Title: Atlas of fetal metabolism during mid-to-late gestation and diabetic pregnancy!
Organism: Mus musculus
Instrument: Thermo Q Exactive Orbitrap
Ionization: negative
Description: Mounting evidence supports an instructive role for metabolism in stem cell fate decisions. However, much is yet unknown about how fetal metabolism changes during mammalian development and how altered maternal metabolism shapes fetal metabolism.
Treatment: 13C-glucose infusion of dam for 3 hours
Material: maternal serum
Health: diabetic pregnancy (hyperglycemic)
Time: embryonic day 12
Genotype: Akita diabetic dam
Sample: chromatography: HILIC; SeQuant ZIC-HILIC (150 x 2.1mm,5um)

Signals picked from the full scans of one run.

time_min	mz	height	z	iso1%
12.89	361.2302	2.5e4	-	-
12.89	199.9524	2.3e4	-	-
12.89	190.9880	2.1e4	-	-
12.89	355.2059	1.7e4	-	-
12.89	163.9859	1.5e4	-	-
12.95	209.1005	1.0e5	-	-
12.95	160.9680	2.3e4	-	-
12.95	277.9302	2.3e4	-	-
12.95	307.0779	2.2e4	-	-
12.95	249.0933	2.1e4	-	-
12.95	249.1485	1.8e4	-	-
12.95	285.0959	1.8e4	-	-
13.00	198.9528	1.8e5	-	-
13.00	276.9306	1.2e5	-	-
13.00	197.9563	4.7e4	-	-
13.00	259.9195	2.4e4	-	-
13.00	360.8675	1.5e4	-	-
13.00	293.0833	1.3e4	-	-
13.06	275.9341	3.2e4	-	-
13.06	379.9073	1.2e4	-	-
13.12	182.9899	1.2e5	-	-
13.12	182.9375	9.3e4	-	-
13.12	184.9883	3.9e4	-	-
13.12	219.9386	2.9e4	-	-
13.12	221.9347	1.3e4	-	-
13.12	321.8938	1.1e4	-	-
13.17	94.9914	1.6e5	-	-
13.17	298.9123	1.4e5	1	17
13.17	182.8982	1.1e5	-	-
13.17	280.9018	3.1e4	-	-
13.23	254.9805	7.7e4	-	-
13.23	257.9236	3.6e4	-	-
13.23	260.9281	3.1e4	-	-
13.23	184.9520	3.0e4	-	-
13.23	264.9423	1.4e4	-	-
13.23	378.8783	1.3e4	-	-
13.29	319.8976	1.8e4	-	-
13.29	288.9859	1.5e4	-	-
13.29	400.8594	1.2e4	-	-
13.29	191.0273	1.1e4	-	-
13.35	220.9349	1.1e5	-	-
13.35	320.8945	6.1e4	-	-
13.35	297.9160	3.9e4	-	-
13.35	300.9019	1.8e4	-	-
13.35	186.9639	1.5e4	-	-
13.40	182.9350	1.3e5	-	-
13.40	182.9871	9.8e4	-	-
13.40	184.9314	4.2e4	-	-
13.40	358.8788	3.2e4	-	-
13.40	94.9691	2.4e4	-	-
13.52	357.0255	1.5e4	-	-
13.58	360.8865	2.4e4	-	-
13.58	94.9552	1.4e4	-	-
13.58	114.9325	1.2e4	-	-
13.64	282.8544	4.5e4	-	-
13.64	358.8489	1.9e4	-	-
13.64	322.8468	1.2e4	-	-
13.64	139.0054	1.2e4	-	-
13.69	260.8726	1.8e5	-	-
13.69	398.8226	1.3e5	-	-
13.69	118.9406	5.9e4	-	-
13.69	420.8047	3.3e4	-	-
13.69	198.9074	2.4e4	-	-
13.69	378.8415	2.2e4	-	-
13.69	442.7865	2.0e4	-	-
13.69	358.8365	2.0e4	-	-
13.69	380.8308	1.5e4	-	-
13.69	276.8463	1.4e4	-	-
13.69	342.8634	1.3e4	-	-
13.69	280.8591	1.1e4	-	-
13.75	94.9914	2.2e5	-	-
13.75	809.2523	1.8e4	-	-
13.81	252.9232	4.7e4	-	-
13.81	272.8821	3.0e4	-	-
13.81	234.9125	1.8e4	-	-
13.81	355.9003	1.1e4	-	-
13.87	340.8384	1.6e5	-	-
13.87	158.9238	1.3e5	-	-
13.87	183.0281	1.1e5	-	-
13.87	336.8970	8.6e4	-	-
13.87	362.8205	6.1e4	-	-
13.87	411.0880	2.4e4	-	-
13.87	95.0035	2.2e4	-	-
13.87	384.8022	1.9e4	-	-
13.87	438.8150	1.8e4	-	-
13.87	372.9691	1.1e4	-	-
13.93	184.9527	2.6e4	-	-
13.93	135.9434	1.9e4	-	-
13.93	551.9253	1.5e4	-	-
13.93	356.8124	1.5e4	-	-
13.99	325.1828	2.0e4	-	-
14.04	182.9868	8.7e4	-	-
14.04	184.9328	3.6e4	-	-
14.04	196.9275	3.1e4	-	-
14.04	335.9006	2.3e4	-	-
14.04	337.8970	1.7e4	-	-
14.04	183.0003	1.4e4	-	-
14.04	307.9937	1.4e4	-	-
14.10	182.9786	3.4e4	-	-
14.10	126.0544	1.3e4	-	-
14.16	182.9443	3.4e4	-	-
14.16	478.7884	1.3e4	-	-
14.16	79.9554	1.3e4	-	-
14.21	184.9863	4.0e4	-	-
14.21	182.9809	3.1e4	-	-
14.21	398.8708	2.2e4	-	-
14.21	173.0803	1.2e4	-	-
14.28	236.9203	2.1e4	-	-
14.39	198.9655	1.5e4	-	-
14.39	432.8966	1.2e4	-	-
14.39	166.0760	1.2e4	-	-
14.45	182.9901	1.1e5	-	-
14.45	182.8988	8.6e4	-	-
14.45	183.0304	7.0e4	-	-
14.45	311.1675	2.4e4	-	-
14.45	484.8773	1.7e4	-	-
14.51	430.8716	2.5e4	-	-
14.51	174.9163	1.9e4	-	-
14.51	276.9428	1.1e4	-	-
14.57	182.8965	1.2e5	-	-
14.57	510.8737	1.4e4	-	-
14.57	166.0296	1.3e4	-	-
14.57	178.9018	1.2e4	-	-
14.63	343.0619	2.2e4	-	-
14.63	408.8997	1.2e4	-	-
14.68	170.9954	6.3e4	-	-
14.68	174.9531	5.1e4	-	-
14.68	310.9008	1.4e4	-	-
14.68	208.9334	1.2e4	-	-
14.74	94.9914	3.9e5	-	-
14.74	214.9382	1.8e4	-	-
14.74	159.0648	1.6e4	-	-
14.74	233.9230	1.3e4	-	-
14.74	297.1517	1.2e4	-	-
14.80	206.0454	1.1e5	-	-
14.80	250.0356	9.3e4	-	-
14.80	436.8684	1.3e4	-	-
14.80	412.8607	1.2e4	-	-
14.86	406.9006	1.7e5	1	21
14.86	182.9364	1.2e5	-	-
14.86	232.9234	7.6e4	-	-
14.86	392.8616	7.2e4	1	21
14.86	194.9386	4.6e4	-	-
14.86	156.9534	2.6e4	-	-
14.86	120.0109	2.3e4	-	-
14.86	525.9705	1.3e4	-	-
14.92	329.9230	4.3e4	-	-
14.92	251.9460	3.7e4	-	-
14.92	252.9433	2.6e4	-	-
14.92	408.8886	2.1e4	-	-
14.92	312.9023	1.9e4	-	-
14.92	232.9357	1.5e4	-	-
14.92	496.8348	1.3e4	-	-
14.92	456.8247	1.3e4	-	-
14.92	156.9472	1.3e4	-	-
14.97	250.9466	3.2e5	-	-
14.97	171.0761	1.8e4	-	-
14.97	215.0460	1.8e4	-	-
14.97	258.9023	1.4e4	-	-
14.97	430.8170	1.3e4	-	-
14.97	266.0095	1.2e4	-	-
15.04	314.8846	1.8e5	-	-
15.04	114.9500	2.0e4	-	-
15.04	316.0435	1.7e4	-	-
15.04	388.8901	1.7e4	-	-
15.04	232.9483	1.5e4	-	-
15.04	330.9120	1.4e4	-	-
15.04	394.8580	1.3e4	-	-
15.04	492.8610	1.2e4	-	-
15.09	498.8248	2.6e4	-	-
15.09	370.8504	2.3e4	-	-
15.09	330.8583	1.8e4	-	-
15.09	173.9685	1.3e4	-	-
15.09	352.8401	1.3e4	-	-
15.15	328.9236	2.8e5	-	-
15.15	185.0264	3.7e4	-	-
15.15	184.8950	2.5e4	-	-
15.15	95.0033	2.3e4	-	-
15.15	354.9023	1.7e4	-	-
15.15	372.9132	1.6e4	-	-
15.15	370.8918	1.2e4	-	-
15.21	172.9688	2.5e5	-	-
15.21	332.8948	7.6e4	-	-
15.21	154.9581	6.7e4	-	-
15.21	182.9958	4.3e4	-	-
15.21	235.9523	3.0e4	-	-
15.21	416.8308	2.6e4	-	-
15.21	330.9205	2.4e4	-	-
15.21	270.8920	2.1e4	-	-
15.21	198.9480	1.8e4	-	-
15.21	256.9147	1.5e4	-	-
15.21	256.9011	1.3e4	-	-
15.27	254.9180	2.2e5	-	-
15.27	182.9347	1.2e5	-	-
15.27	182.9873	1.0e5	-	-
15.27	154.9457	8.4e4	-	-
15.27	173.9560	7.2e4	-	-
15.27	414.8433	6.9e4	-	-
15.27	182.9787	3.6e4	-	-
15.27	272.0177	3.6e4	-	-
15.27	184.9519	2.8e4	-	-
15.27	94.9687	2.4e4	-	-
15.27	234.9312	1.8e4	-	-
15.27	209.0892	1.3e4	-	-
15.27	193.1064	1.3e4	-	-
15.27	184.9770	1.1e4	-	-
15.33	94.9914	4.8e5	-	-
15.33	182.9451	2.8e4	-	-
15.33	276.9248	1.6e4	-	-
15.33	292.9151	1.5e4	-	-
15.33	210.9249	1.2e4	-	-
15.39	154.9706	2.3e4	-	-
15.39	352.8944	2.2e4	-	-
15.39	536.7808	1.7e4	-	-
15.39	514.7997	1.2e4	-	-
15.45	255.9175	2.4e4	-	-
15.45	420.8511	2.1e4	-	-
15.45	95.0035	1.8e4	-	-
15.45	254.9301	1.5e4	-	-
15.45	94.9759	1.2e4	-	-
15.51	354.8769	1.1e5	-	-
15.51	336.8667	6.7e4	1	19
15.51	184.9883	3.8e4	-	-
15.51	436.8247	3.0e4	-	-
15.51	415.8432	1.7e4	-	-
15.51	316.8812	1.5e4	-	-
15.51	174.9606	1.1e4	-	-
15.56	158.9424	8.3e4	-	-
15.56	182.9301	7.4e4	-	-
15.56	290.0281	5.1e4	-	-
15.56	315.8839	2.9e4	-	-
15.56	182.9813	2.5e4	-	-
15.56	94.9690	2.5e4	-	-
15.56	327.9835	1.4e4	-	-
15.56	194.9630	1.3e4	-	-
15.62	276.9001	3.9e4	-	-
15.62	520.8067	3.6e4	-	-
15.62	118.0074	1.4e4	-	-
15.68	200.9406	2.5e4	-	-
15.68	240.8886	2.0e4	-	-
15.68	312.8822	1.8e4	-	-
15.68	386.8452	1.7e4	-	-
15.68	280.8812	1.4e4	-	-
15.68	94.9819	1.4e4	-	-
15.68	393.9548	1.2e4	-	-
15.74	194.9509	1.4e5	-	-
15.74	294.9102	6.4e4	-	-
15.74	72.9682	2.3e4	-	-
15.74	176.9404	2.2e4	-	-
15.74	220.8857	1.7e4	-	-
15.74	392.8331	1.6e4	-	-
15.74	339.8690	1.1e4	-	-
15.80	376.8589	8.1e4	1	17
15.80	234.9436	5.5e4	-	-
15.80	316.8918	2.9e4	-	-
15.80	326.8501	2.0e4	-	-
15.80	476.8161	1.9e4	-	-
15.80	206.9099	1.5e4	-	-
15.80	356.8652	1.5e4	-	-
15.80	282.9098	1.4e4	-	-
15.80	260.8787	1.3e4	-	-
15.80	253.0793	1.3e4	-	-
15.85	204.9118	2.2e5	-	-
15.85	244.9046	1.7e5	-	-
15.85	224.9145	9.8e4	-	-
15.85	312.0099	8.0e4	-	-
15.85	323.8728	4.5e4	-	-
15.85	460.8407	4.3e4	-	-
15.85	260.9222	3.1e4	-	-
15.85	442.8297	3.0e4	-	-
15.85	288.8945	3.0e4	-	-
15.85	290.8868	2.3e4	-	-
15.85	156.9504	1.8e4	-	-
15.85	526.8133	1.3e4	-	-
15.85	386.8608	1.2e4	-	-
15.92	310.8763	1.6e5	-	-
15.92	264.9073	6.5e4	-	-
15.92	377.9813	5.2e4	-	-
15.92	448.8349	4.5e4	-	-
15.92	426.8538	4.3e4	-	-
15.92	300.9154	4.1e4	-	-
15.92	342.8714	4.0e4	-	-
15.92	355.8765	2.9e4	-	-
15.92	418.8458	2.8e4	-	-
15.92	365.8636	2.6e4	-	-
15.92	385.8596	2.2e4	-	-
15.92	548.7930	2.1e4	-	-
15.92	138.9812	1.3e4	-	-
15.98	416.8402	1.2e5	-	-
15.98	350.8686	1.1e5	-	-
15.98	421.8484	6.5e4	-	-
15.98	370.8710	6.2e4	-	-
15.98	436.8425	5.2e4	-	-
15.98	330.8789	4.9e4	-	-
15.98	368.8661	4.6e4	-	-
15.98	335.8809	4.5e4	-	-
15.98	434.8535	3.3e4	-	-
15.98	417.9737	2.3e4	-	-
15.98	532.8174	2.1e4	-	-
15.98	454.8360	2.0e4	-	-
15.98	486.8191	1.4e4	-	-
15.98	527.9705	1.2e4	-	-
16.03	373.8832	1.1e5	-	-
16.03	417.8600	7.9e4	-	-
16.03	384.8744	7.9e4	-	-
16.03	366.8838	6.7e4	-	-
16.03	333.8970	5.2e4	-	-
16.03	478.8555	4.2e4	-	-
16.03	406.8682	4.2e4	-	-
16.03	522.8031	4.1e4	-	-
16.03	432.8564	3.1e4	-	-
16.09	182.9547	8.7e4	-	-
16.09	419.8649	6.0e4	-	-
16.09	640.7767	4.0e4	-	-
16.09	184.9304	3.7e4	-	-
16.09	182.9982	3.5e4	-	-
16.09	587.7943	3.4e4	-	-
16.09	184.9517	3.2e4	-	-
16.09	101.9792	2.8e4	-	-
16.09	185.0801	1.8e4	-	-
16.14	754.0791	1.6e5	-	-
16.14	767.4102	1.3e5	-	-
16.14	739.2557	4.9e4	-	-
16.14	817.3935	4.5e4	-	-
16.20	685.7704	3.7e5	-	-
16.20	134.9838	1.5e5	-	-
16.20	82.9726	1.3e5	-	-
16.20	789.3999	1.2e5	-	-
16.20	732.0887	1.1e5	-	-
16.20	983.6668	1.0e5	-	-
16.20	866.7126	8.0e4	-	-
16.20	183.0304	6.5e4	-	-
16.20	666.7778	6.4e4	-	-
16.20	178.9740	4.6e4	-	-
16.20	182.9953	3.1e4	-	-
16.25	100.9959	3.1e5	-	-
16.25	683.4361	1.7e5	-	-
16.25	873.3758	1.2e5	-	-
16.25	895.3635	1.1e5	-	-
16.25	749.7575	9.7e4	-	-
16.25	860.0424	8.5e4	-	-
16.25	256.2352	6.6e4	-	-
16.25	114.9997	4.2e4	-	-
16.31	771.7391	3.2e5	-	-
16.31	182.9873	3.0e5	-	-
16.31	166.9331	2.9e5	-	-
16.31	228.9718	2.6e5	-	-
16.31	802.7368	2.2e5	-	-
16.31	791.7357	2.1e5	-	-
16.31	140.9586	2.0e5	-	-
16.31	266.9280	2.0e5	-	-
16.31	122.9595	2.0e5	-	-
16.31	184.9396	1.8e5	-	-
16.31	696.7730	1.6e5	-	-
16.31	182.9355	1.5e5	-	-
16.31	877.7033	1.5e5	-	-
16.31	163.9925	1.3e5	-	-
16.31	162.9834	9.1e4	-	-
16.31	754.4133	5.6e4	-	-
16.37	632.7890	3.7e5	-	-
16.37	738.7528	3.6e5	-	-
16.37	122.9696	3.4e5	-	-
16.37	188.9449	3.1e5	-	-
16.37	654.7842	3.0e5	-	-
16.37	228.9560	2.8e5	-	-
16.37	590.8115	2.6e5	-	-
16.37	200.9558	2.4e5	-	-
16.37	100.9866	2.4e5	-	-
16.37	123.9998	2.4e5	-	-
16.37	122.9720	2.2e5	-	-
16.37	250.9387	2.1e5	-	-
16.37	162.9355	2.0e5	-	-
16.37	334.8259	2.0e5	-	-
16.37	303.9078	2.0e5	-	-
16.37	150.9608	1.9e5	-	-
16.37	294.9156	1.9e5	-	-
16.37	400.9489	1.8e5	-	-
16.37	141.0207	1.8e5	-	-
16.37	897.7003	1.7e5	-	-
16.37	844.7185	1.6e5	-	-
16.37	207.0268	1.6e5	-	-
16.37	334.7301	1.6e5	-	-
16.37	185.0325	1.5e5	-	-
16.37	100.9887	1.4e5	-	-
16.37	372.8912	1.4e5	-	-
16.37	206.9381	1.2e5	-	-
16.37	100.9973	1.2e5	-	-
16.37	707.7671	1.2e5	-	-
16.37	188.9720	1.2e5	-	-
16.37	143.0309	1.1e5	-	-
16.37	296.9175	1.1e5	-	-
16.37	202.9512	1.1e5	-	-
16.37	760.7485	1.1e5	-	-
16.37	666.2771	1.1e5	-	-
16.37	643.7936	9.6e4	-	-
16.37	580.3093	9.5e4	2	55
16.37	613.2950	9.1e4	-	-
16.37	228.8812	8.8e4	-	-
16.37	312.8513	7.9e4	-	-
16.37	248.9955	7.8e4	-	-
